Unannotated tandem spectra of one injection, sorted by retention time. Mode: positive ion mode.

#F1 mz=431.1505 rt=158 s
141.019|1%
192.083|100%
193.087|18%
194.099|48%
195.102|8%
220.078|28%
221.081|5%
237.105|23%
238.109|5%
279.116|3%
303.117|3%
395.128|1%

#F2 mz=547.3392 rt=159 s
87.045|13%
89.061|86%
90.066|6%
117.089|5%
131.073|9%
133.088|100%
147.046|7%
156.011|8%
173.100|5%
175.100|6%
177.114|25%
180.102|9%
194.100|5%
208.096|9%
218.117|6%
219.112|5%
221.141|6%
237.105|5%
238.109|19%
256.013|5%
261.116|5%
263.088|6%
265.112|10%
285.026|8%
287.021|6%
307.177|5%
309.003|5%
335.075|5%
335.157|8%
349.123|5%
357.168|6%
455.223|13%
456.255|6%
544.317|6%
545.253|9%
545.322|5%

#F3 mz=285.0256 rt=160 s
65.040|4%
80.051|2%
92.051|60%
93.054|3%
96.046|1%
108.046|100%
109.050|7%
110.062|5%
130.019|11%
132.017|3%
156.014|75%
157.017|5%
158.011|2%
184.077|1%
219.047|1%

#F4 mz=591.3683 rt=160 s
89.062|71%
126.094|7%
133.088|96%
136.079|13%
155.072|8%
164.072|59%
177.112|11%
180.084|65%
181.089|13%
182.085|100%
196.096|24%
210.096|90%
211.095|11%
236.074|74%
237.078|10%
253.102|64%
254.086|55%
255.094|7%
271.110|18%
272.077|8%
285.025|7%
293.095|58%
296.029|8%
303.175|10%
307.010|10%
319.117|7%
319.170|26%
320.174|11%
321.139|9%
321.177|13%
323.107|22%
323.153|17%
325.034|8%
325.165|12%
589.254|7%
589.334|31%

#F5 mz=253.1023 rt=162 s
131.003|1%
165.074|1%
167.077|6%
180.084|100%
181.089|16%
182.100|33%
183.104|3%
192.084|3%
208.081|1%
210.096|18%
211.100|3%
236.079|1%

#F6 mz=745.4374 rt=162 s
742.408|1%
743.413|1%
745.437|100%

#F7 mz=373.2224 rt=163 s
73.030|3%
87.047|10%
89.062|100%
90.067|4%
102.070|4%
124.082|4%
133.089|72%
134.091|4%
144.081|12%
151.042|5%
166.090|4%
177.116|47%
192.085|24%
193.088|3%
194.100|13%
195.105|4%
199.097|4%
204.106|5%
217.111|4%
220.080|5%
221.142|9%
237.108|7%
253.047|4%
259.126|4%
261.139|4%
287.153|5%
303.149|4%
305.165|6%
331.182|6%
347.177|7%

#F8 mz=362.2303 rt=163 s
71.053|3%
73.031|44%
74.034|6%
80.057|10%
87.047|12%
89.062|100%
90.063|5%
99.045|3%
102.070|24%
109.076|3%
124.082|11%
125.058|4%
133.066|8%
133.089|63%
134.096|3%
135.121|3%
145.105|3%
146.100|4%
149.064|4%
156.084|3%
160.996|4%
170.097|3%
172.086|3%
177.057|5%
177.116|10%
179.006|3%
180.103|4%
197.016|3%
202.115|3%
204.074|3%
207.061|4%
233.077|3%
275.144|3%
277.107|4%
297.118|3%
360.228|3%

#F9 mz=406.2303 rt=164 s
73.031|3%
80.058|2%
87.047|2%
89.063|17%
90.065|1%
102.071|3%
111.046|1%
124.085|3%
131.073|1%
133.090|13%
134.093|1%
144.081|1%
145.022|1%
155.103|1%
161.070|1%
174.077|1%
177.118|5%
183.085|1%
189.049|1%
196.090|1%
207.060|1%
221.145|1%
233.077|4%
240.121|1%
251.090|1%
277.104|2%
287.155|1%
321.131|1%
365.156|1%
381.708|1%
403.221|3%
403.723|6%
404.220|3%
404.721|1%
406.230|100%

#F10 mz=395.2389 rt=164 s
80.058|3%
82.068|3%
87.047|7%
89.063|100%
90.066|4%
131.073|4%
133.090|80%
144.081|13%
166.095|3%
175.104|2%
177.117|48%
178.122|3%
180.108|4%
196.103|4%
199.102|3%
217.115|3%
221.147|5%
243.125|3%
265.175|3%
272.136|8%
287.152|5%
303.154|3%
305.166|4%
331.182|6%
347.178|5%
375.213|5%
391.206|5%
393.221|5%

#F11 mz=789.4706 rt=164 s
277.104|1%
786.440|2%
787.446|1%
789.470|100%

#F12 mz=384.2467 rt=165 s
73.032|39%
80.058|11%
87.046|10%
89.063|100%
90.066|4%
102.072|28%
111.047|7%
119.089|4%
124.086|17%
133.090|62%
135.121|5%
147.050|10%
177.117|15%
180.086|10%
180.106|10%
187.127|5%
192.086|8%
194.102|22%
195.109|6%
202.115|6%
204.109|7%
208.083|37%
209.084|9%
218.124|9%
220.084|4%
233.079|9%
236.079|31%
237.082|4%
237.112|9%
238.119|5%
253.106|7%
256.080|4%
277.102|5%
325.142|6%
381.710|4%
382.205|7%

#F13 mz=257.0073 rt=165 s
165.075|2%
167.090|1%
179.079|4%
191.079|1%
192.087|22%
193.094|14%
194.103|100%
195.106|16%
196.109|1%
237.110|4%

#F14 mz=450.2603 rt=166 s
89.064|3%
133.091|5%
144.082|1%
177.119|2%
189.050|1%
233.080|1%
277.106|1%
425.238|1%
447.252|6%
447.754|4%
448.249|3%
448.749|1%
450.260|100%

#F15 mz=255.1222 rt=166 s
165.076|1%
167.090|1%
179.080|4%
192.088|22%
193.095|12%
194.104|100%
195.107|13%
237.111|3%

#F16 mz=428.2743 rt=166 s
73.032|20%
80.058|14%
87.049|12%
89.063|100%
90.068|7%
102.072|32%
111.076|3%
124.086|22%
133.091|85%
134.095|6%
144.082|4%
146.100|6%
155.104|3%
159.107|3%
166.093|3%
177.119|27%
178.121|4%
180.087|4%
180.108|3%
189.049|5%
194.105|4%
196.091|3%
208.083|27%
233.079|5%
236.079|15%
251.089|4%
253.107|4%
301.131|13%
302.132|3%
305.162|3%
425.233|3%
425.740|7%
426.234|10%

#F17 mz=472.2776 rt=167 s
73.032|2%
80.058|2%
87.048|1%
89.064|11%
90.067|1%
102.072|3%
124.086|2%
133.092|12%
134.095|1%
144.083|1%
146.100|1%
155.105|1%
166.096|1%
177.120|4%
218.107|1%
221.148|1%
233.081|1%
277.107|1%
347.187|1%
469.268|5%
469.770|3%
470.266|2%
470.765|1%
472.276|100%

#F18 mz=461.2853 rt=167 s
87.049|6%
89.064|100%
90.067|7%
102.072|7%
131.076|6%
133.092|99%
134.095|9%
144.083|27%
166.097|9%
175.105|4%
177.119|60%
178.123|6%
199.102|5%
221.148|15%
261.143|5%
287.159|5%
305.170|4%
331.186|6%
349.196|5%
375.218|5%
391.211|4%
393.225|5%
419.243|5%
435.240|5%
437.255|6%
458.257|4%
459.259|5%

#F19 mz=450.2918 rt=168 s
73.032|26%
80.058|17%
87.048|14%
89.064|100%
90.067|4%
99.048|3%
102.072|29%
111.048|5%
111.077|3%
124.086|20%
133.091|76%
134.095|8%
146.099|4%
147.050|7%
151.047|3%
155.105|4%
159.123|3%
166.095|3%
177.119|24%
178.123|3%
180.109|6%
207.158|3%
233.080|7%
240.121|3%
277.107|7%
305.170|3%
343.174|3%
353.199|6%
393.230|4%
425.239|3%
437.255|5%
447.257|13%
447.756|7%
448.247|14%
448.751|5%

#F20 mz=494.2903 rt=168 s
73.032|1%
80.059|1%
87.048|1%
89.064|5%
102.072|1%
124.086|1%
133.092|7%
144.083|1%
177.120|3%
491.282|3%
491.784|2%
492.279|2%
492.780|1%
494.291|100%

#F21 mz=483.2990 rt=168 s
87.048|7%
89.064|81%
90.067|4%
102.073|3%
131.075|4%
133.092|100%
134.095|8%
144.083|26%
166.096|9%
177.120|53%
178.123|5%
199.103|4%
221.147|12%
287.159|5%
305.169|4%
331.187|4%
347.181|4%
349.198|5%
375.214|5%
391.213|4%
393.225|4%
419.244|4%
435.238|3%
437.252|5%
463.270|5%
479.268|4%
480.270|4%
481.283|8%

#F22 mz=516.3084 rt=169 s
73.033|1%
80.059|1%
89.064|5%
102.073|1%
124.087|1%
133.092|6%
144.084|1%
177.121|2%
513.299|3%
513.801|2%
514.299|1%
514.796|1%
516.308|100%

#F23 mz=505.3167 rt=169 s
87.049|5%
89.065|76%
90.067|6%
131.077|5%
133.093|100%
134.096|8%
144.084|29%
166.097|15%
177.121|55%
178.124|7%
199.104|4%
221.149|17%
287.160|5%
305.172|5%
349.199|6%
375.216|4%
391.212|5%
393.228|4%
435.241|5%
437.258|6%
479.269|5%
481.284|6%
502.288|4%
503.291|18%

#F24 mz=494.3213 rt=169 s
73.033|20%
80.059|15%
87.049|13%
89.064|94%
90.068|5%
102.073|29%
111.079|3%
117.097|3%
124.087|19%
131.077|4%
133.093|100%
134.096|8%
144.084|4%
146.101|6%
155.105|6%
177.121|30%
178.124|5%
180.111|6%
221.150|4%
233.081|5%
261.144|3%
277.110|3%
305.171|4%
349.200|4%
393.232|4%
398.361|14%
437.256|8%
481.286|10%
491.286|16%
491.787|11%
492.281|12%
492.782|5%

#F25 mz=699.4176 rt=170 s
87.048|3%
89.064|11%
95.054|1%
111.049|2%
113.064|2%
131.077|1%
133.092|24%
134.096|2%
137.067|2%
155.078|2%
157.093|1%
175.105|2%
177.120|8%
180.111|1%
195.133|1%
199.106|2%
221.148|1%
239.161|1%
243.135|1%
261.146|1%
283.188|1%
287.162|1%
327.218|1%
331.194|1%
375.220|1%
393.230|1%
419.247|1%
437.258|1%
481.282|1%
525.314|1%
560.330|1%
696.401|9%
696.906|7%
697.402|4%
697.904|2%
699.411|100%

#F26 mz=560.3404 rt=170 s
89.065|4%
102.073|1%
124.088|1%
133.093|5%
144.085|1%
177.122|2%
557.331|2%
557.834|1%
558.330|1%
560.340|100%

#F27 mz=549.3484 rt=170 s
87.049|6%
89.065|80%
90.069|4%
102.073|4%
131.078|6%
133.093|100%
134.097|7%
144.085|36%
166.099|17%
175.105|4%
177.122|59%
178.126|6%
188.113|6%
221.150|15%
287.161|5%
305.174|4%
331.190|5%
393.231|5%
419.247|4%
435.244|5%
437.260|5%
479.272|4%
481.288|7%
523.301|5%
525.317|7%
546.318|7%
547.322|24%
547.655|17%

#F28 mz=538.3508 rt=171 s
73.033|12%
80.059|13%
87.049|13%
89.065|77%
90.069|4%
102.073|27%
111.050|3%
124.088|22%
131.078|5%
133.093|100%
134.097|7%
144.085|6%
146.102|7%
155.107|8%
166.100|3%
177.122|33%
178.125|3%
180.112|3%
221.150|5%
305.173|3%
393.232|4%
437.261|5%
481.289|6%
517.969|3%
525.316|7%
535.316|14%
535.819|10%
536.313|8%
536.812|3%

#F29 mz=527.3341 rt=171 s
87.049|16%
89.065|89%
99.049|4%
102.073|5%
111.051|8%
113.066|6%
124.087|4%
131.077|9%
133.093|100%
134.098|4%
137.067|7%
144.085|18%
155.079|8%
166.099|6%
177.122|38%
178.127|4%
180.112|7%
199.106|6%
221.151|7%
261.146|7%
305.174|6%
349.204|9%
393.231|14%
437.261|20%
481.290|16%
482.294|5%
525.318|21%

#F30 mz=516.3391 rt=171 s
73.033|10%
80.059|6%
87.049|23%
89.065|97%
95.054|7%
102.074|20%
111.050|6%
124.087|18%
133.093|100%
134.097|6%
177.123|36%
180.111|14%
217.116|8%
233.082|11%
261.146|11%
277.109|7%
305.173|13%
349.202|17%
393.228|13%
393.893|14%
394.230|11%
408.906|7%
437.260|36%
481.290|36%
482.291|12%
513.302|11%
513.804|8%
514.298|13%
514.795|7%

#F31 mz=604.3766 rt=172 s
87.050|1%
89.066|4%
102.075|1%
124.089|1%
133.095|7%
144.086|1%
146.104|1%
155.109|1%
166.101|1%
177.124|3%
601.367|2%
601.869|1%
602.368|1%
604.376|100%

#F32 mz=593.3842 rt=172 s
87.050|6%
89.066|69%
102.075|5%
124.089|4%
131.079|7%
133.095|100%
134.098|8%
144.087|41%
166.101|24%
175.108|4%
177.124|57%
178.127|6%
188.116|10%
221.153|19%
265.182|5%
331.194|4%
393.236|4%
437.264|5%
481.293|5%
525.323|5%
560.345|4%
569.351|6%
589.852|7%
590.354|11%
591.356|28%
591.691|20%

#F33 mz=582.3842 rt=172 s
73.034|11%
80.060|12%
87.051|12%
89.066|74%
90.069|4%
102.074|24%
111.081|4%
124.089|20%
131.079|5%
133.095|100%
134.099|8%
144.086|6%
146.103|9%
155.110|10%
166.102|4%
177.124|32%
221.153|6%
437.267|4%
460.286|4%
481.294|4%
525.323|4%
569.352|4%
579.352|13%
579.853|10%
580.355|6%

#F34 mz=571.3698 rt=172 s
87.050|12%
89.066|82%
102.075|5%
111.052|6%
113.067|6%
124.088|5%
131.079|6%
133.095|100%
134.099|6%
137.069|5%
144.087|28%
155.081|6%
166.102|15%
177.124|49%
188.116|5%
221.153|13%
287.165|6%
305.178|7%
331.196|5%
349.208|7%
393.237|13%
437.266|16%
481.293|19%
525.323|20%
568.357|7%
569.353|24%

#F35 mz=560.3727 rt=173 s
73.034|8%
80.061|12%
87.050|12%
89.066|84%
90.070|6%
102.074|24%
124.089|21%
131.080|6%
133.095|100%
134.097|7%
144.087|9%
146.103|9%
155.110|7%
177.124|35%
180.114|8%
221.154|7%
261.152|8%
305.180|9%
349.208|12%
393.237|15%
437.264|21%
437.928|5%
438.261|9%
481.295|28%
482.293|5%
525.323|25%
526.324|7%
557.338|10%
557.836|6%
558.338|7%

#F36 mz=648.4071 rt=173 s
73.034|1%
80.060|1%
87.050|1%
89.066|6%
102.075|2%
124.089|2%
133.095|9%
134.098|1%
144.086|1%
146.103|1%
155.109|1%
166.101|1%
177.124|3%
221.152|1%
645.395|2%
645.897|1%
646.399|1%
648.404|100%

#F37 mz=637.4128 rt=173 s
87.050|6%
89.066|64%
102.074|5%
124.089|5%
131.079|5%
133.095|100%
134.099|7%
144.086|49%
166.101|28%
177.124|58%
178.128|5%
188.116|11%
210.131|5%
221.153|19%
265.183|5%
331.195|5%
481.294|5%
510.258|5%
569.352|5%
604.376|7%
613.377|4%
633.880|14%
634.382|14%
634.886|4%
635.385|26%
635.721|21%

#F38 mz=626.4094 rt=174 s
73.034|5%
80.060|9%
87.050|11%
89.066|68%
90.069|4%
102.074|21%
117.099|5%
124.089|25%
131.079|7%
133.095|100%
134.098|5%
144.087|10%
146.103|10%
155.109|11%
166.101|7%
175.108|4%
177.124|36%
178.128|4%
180.113|7%
221.154|6%
344.198|5%
467.280|4%
468.281|11%
541.046|9%
593.372|8%
594.376|4%
622.069|4%
623.073|81%
623.380|14%
623.882|8%
624.076|22%
624.384|5%

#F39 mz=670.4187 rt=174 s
80.060|1%
87.050|1%
89.066|5%
102.074|2%
124.089|2%
131.079|1%
133.095|10%
134.098|1%
144.087|1%
146.103|1%
155.109|1%
166.101|1%
177.124|4%
221.153|1%
667.409|2%
667.912|1%
668.413|1%
670.419|100%

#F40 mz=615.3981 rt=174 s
87.050|11%
89.066|67%
90.070|5%
131.078|9%
133.095|100%
137.068|5%
144.086|27%
166.101|18%
175.107|6%
177.124|45%
178.128|7%
180.115|7%
188.115|5%
202.098|10%
221.152|11%
305.178|6%
327.192|5%
349.208|7%
367.184|6%
393.237|7%
437.263|10%
481.292|11%
491.271|5%
492.277|20%
525.323|15%
569.353|10%
611.879|16%
612.385|19%
612.878|5%
613.381|25%
